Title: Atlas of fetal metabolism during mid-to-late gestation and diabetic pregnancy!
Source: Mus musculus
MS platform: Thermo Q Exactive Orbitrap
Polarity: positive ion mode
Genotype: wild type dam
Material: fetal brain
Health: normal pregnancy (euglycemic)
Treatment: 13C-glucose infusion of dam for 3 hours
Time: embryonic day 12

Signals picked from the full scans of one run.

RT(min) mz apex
13.02 291.0672 1.9e4
13.02 408.1864 1.6e4
13.02 277.0716 1.6e4
13.02 313.0739 1.5e4
13.02 317.0456 1.4e4
13.02 74.0234 1.2e4
13.02 393.1923 1.2e4
13.02 180.1011 1.1e4
13.02 284.1954 1.0e4
13.02 73.0632 1.0e4
13.02 153.0903 9.6e3
13.02 82.0141 9.6e3
13.02 163.0744 8.8e3
13.02 183.1373 8.6e3
13.02 172.1690 8.3e3
13.02 371.1990 7.8e3
13.02 179.1059 5.7e3
13.08 175.0938 1.7e5
13.08 123.0400 1.2e5
13.08 175.1246 1.2e5
13.08 175.3030 2.6e4
13.08 259.0741 2.0e4
13.08 179.0898 1.8e4
13.08 235.0555 1.6e4
13.08 235.0970 1.5e4
13.08 208.1901 1.2e4
13.08 621.4415 1.1e4
13.08 188.0912 1.1e4
13.08 241.0847 9.3e3
13.08 239.0771 8.7e3
13.08 370.2318 8.5e3
13.08 295.1176 8.0e3
13.08 338.3400 7.9e3
13.08 240.1697 7.9e3
13.08 211.8470 7.2e3
13.08 288.2518 6.6e3
13.08 150.0260 6.5e3
13.14 164.0662 2.0e5
13.14 175.1441 1.9e5
13.14 125.0376 2.1e4
13.14 710.2174 1.2e4
13.14 178.9854 1.0e4
13.14 143.0479 8.8e3
13.14 197.1527 8.7e3
13.14 216.1224 7.8e3
13.14 187.1320 7.0e3
13.14 108.0807 7.0e3
13.19 212.0564 3.8e4
13.19 166.0638 3.1e4
13.19 212.0506 1.6e4
13.19 222.9200 1.3e4
13.19 336.9134 7.8e3
13.25 137.0704 2.1e5
13.25 255.0963 3.2e4
13.25 124.0408 1.6e4
13.25 354.0341 1.4e4
13.25 200.1274 9.6e3
13.25 210.0602 8.9e3
13.25 117.1021 8.8e3
13.25 298.2727 7.7e3
13.25 314.1775 7.2e3
13.30 175.1816 2.8e4
13.30 180.9034 9.2e3
13.30 185.1531 8.2e3
13.30 153.1268 8.0e3
13.30 232.1168 7.4e3
13.30 113.0708 6.9e3
13.30 342.1683 6.7e3
13.30 296.2568 6.6e3
13.30 179.0098 5.9e3
13.36 114.0912 1.2e5
13.36 142.9476 6.9e4
13.36 217.9491 1.8e4
13.36 196.1171 7.1e3
13.36 322.9085 7.0e3
13.36 354.0218 7.0e3
13.36 220.1320 6.9e3
13.36 244.0323 6.9e3
13.36 287.2203 6.7e3
13.36 136.9457 6.6e3
13.36 260.0094 6.5e3
13.36 198.1483 5.9e3
13.42 227.1993 7.6e3
13.42 205.0035 6.2e3
13.42 183.9742 6.2e3
13.42 331.0006 5.8e3
13.47 218.9833 1.6e4
13.47 252.1621 1.6e4
13.47 290.0332 1.3e4
13.47 206.1017 6.7e3
13.47 122.0962 5.9e3
13.47 299.2567 5.5e3
13.53 451.1173 5.9e4
13.53 189.1243 3.2e4
13.53 212.0745 3.0e4
13.53 400.2212 2.8e4
13.53 189.1422 2.8e4
13.53 163.0322 2.5e4
13.53 473.0997 2.3e4
13.53 220.9242 1.7e4
